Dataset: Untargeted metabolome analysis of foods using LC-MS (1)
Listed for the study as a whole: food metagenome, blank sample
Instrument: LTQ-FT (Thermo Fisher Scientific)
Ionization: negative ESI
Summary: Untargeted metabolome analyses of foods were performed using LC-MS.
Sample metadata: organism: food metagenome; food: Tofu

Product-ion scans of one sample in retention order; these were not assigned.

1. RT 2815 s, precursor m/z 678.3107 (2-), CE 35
#m/z	abundance %
325.216	7
335.312	8
411.272	7
437.297	16
454.914	8
481.225	6
531.186	18
573.247	13
575.373	19
591.178	15
603.333	11
619.309	50
625.288	31
633.790	23
634.462	44
635.351	59
640.009	15
641.957	8
647.269	17
651.244	28
655.136	100
655.944	11
656.911	9
660.351	28
661.394	34
668.719	9
1310.587	23
1311.715	35

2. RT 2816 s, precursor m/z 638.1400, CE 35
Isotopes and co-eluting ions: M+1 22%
#m/z	abundance %
197.023	9
208.224	3
215.138	4
223.010	25
224.060	10
233.132	3
237.205	5
265.046	5
266.132	7
291.115	5
292.141	10
308.961	6
310.191	3
354.004	5
370.970	5
372.208	3
395.083	5
396.030	7
413.017	14
414.055	19
431.100	3
432.155	9
438.995	13
439.994	46
533.674	4
556.383	3
577.260	20
577.954	100

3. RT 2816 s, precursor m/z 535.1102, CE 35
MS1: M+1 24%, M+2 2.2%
#m/z	abundance %
166.975	3
172.927	11
191.048	3
193.100	5
235.171	4
297.092	11
323.141	4
341.083	100
359.098	6
367.116	53
516.990	4

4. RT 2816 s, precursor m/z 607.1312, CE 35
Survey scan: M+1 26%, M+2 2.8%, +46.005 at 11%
#m/z	abundance %
182.019	3
193.044	12
197.043	21
202.151	3
215.062	4
217.100	3
233.082	3
237.118	2
261.273	10
265.151	8
286.971	2
349.037	3
353.157	4
364.879	3
368.993	3
370.973	12
408.982	20
412.976	55
431.130	6
502.995	8
545.307	9
546.977	100
562.489	2
563.394	7
588.734	2
589.479	11

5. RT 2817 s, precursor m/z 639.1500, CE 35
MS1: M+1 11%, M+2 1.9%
#m/z	abundance %
197.151	12
198.039	11
223.147	17
224.166	15
247.192	9
253.074	6
263.141	4
264.962	6
266.131	13
291.139	9
293.087	4
327.169	5
355.116	5
396.042	5
413.328	12
414.996	15
438.841	11
440.084	16
441.044	48
534.494	12
535.140	5
577.950	10
579.022	100
595.415	14
615.744	4
618.254	6
621.321	5
630.799	10

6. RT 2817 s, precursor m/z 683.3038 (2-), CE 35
#m/z	abundance %
458.514	8
459.907	8
477.181	7
503.606	13
542.343	25
566.333	7
580.436	8
596.327	9
610.831	15
622.706	19
623.375	15
631.236	20
632.290	16
636.904	16
639.239	49
645.279	7
647.054	12
653.543	46
656.066	7
659.812	32
660.495	9
661.577	27
662.326	100
665.142	63
905.625	16
988.635	8
1085.475	8
1103.404	16

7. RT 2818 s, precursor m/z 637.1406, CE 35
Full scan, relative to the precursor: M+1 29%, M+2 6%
#m/z	abundance %
197.070	22
208.070	6
215.061	5
220.210	4
223.011	48
223.994	15
237.135	5
238.123	5
247.009	4
265.026	22
291.111	11
291.985	11
309.057	10
335.305	4
369.156	4
370.972	8
372.274	4
379.148	4
394.903	8
412.974	41
413.865	25
431.204	7
432.049	16
438.913	67
440.017	44
533.293	10
577.087	100
578.051	92

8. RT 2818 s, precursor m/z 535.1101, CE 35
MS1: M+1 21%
#m/z	abundance %
167.060	4
172.990	9
191.120	2
193.002	6
235.115	3
261.117	2
297.147	10
323.191	6
341.151	100
359.079	10
367.150	70
516.972	5

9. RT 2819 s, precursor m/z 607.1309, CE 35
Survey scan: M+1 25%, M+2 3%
#m/z	abundance %
193.048	9
197.084	18
215.047	4
217.133	5
233.104	3
261.156	14
265.102	6
304.927	3
348.948	4
353.084	3
365.045	3
369.052	6
371.156	5
409.056	15
412.970	38
431.021	4
502.980	7
545.381	8
546.993	100
563.330	7
589.336	12

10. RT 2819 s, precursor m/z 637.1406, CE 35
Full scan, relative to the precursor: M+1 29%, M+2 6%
#m/z	abundance %
196.984	9
199.187	5
220.969	5
223.099	38
223.994	9
225.260	11
247.293	9
266.143	7
267.138	7
291.272	14
292.144	6
293.038	19
371.161	6
373.081	8
412.854	17
414.102	11
415.075	15
438.991	24
440.060	29
441.062	38
457.439	7
501.265	6
577.610	9
578.960	100
593.632	7
595.316	19
608.730	6
618.494	10

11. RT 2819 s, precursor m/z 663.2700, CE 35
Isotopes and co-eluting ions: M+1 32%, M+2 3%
#m/z	abundance %
545.390	4
569.421	7
587.333	72
613.287	6
631.266	100
632.421	4
633.070	3
641.555	14
645.344	11

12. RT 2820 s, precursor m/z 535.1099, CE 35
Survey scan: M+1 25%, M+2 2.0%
#m/z	abundance %
166.940	3
173.009	7
193.090	3
235.188	3
261.172	2
297.046	11
323.116	3
341.122	100
359.166	9
367.150	68
517.005	6
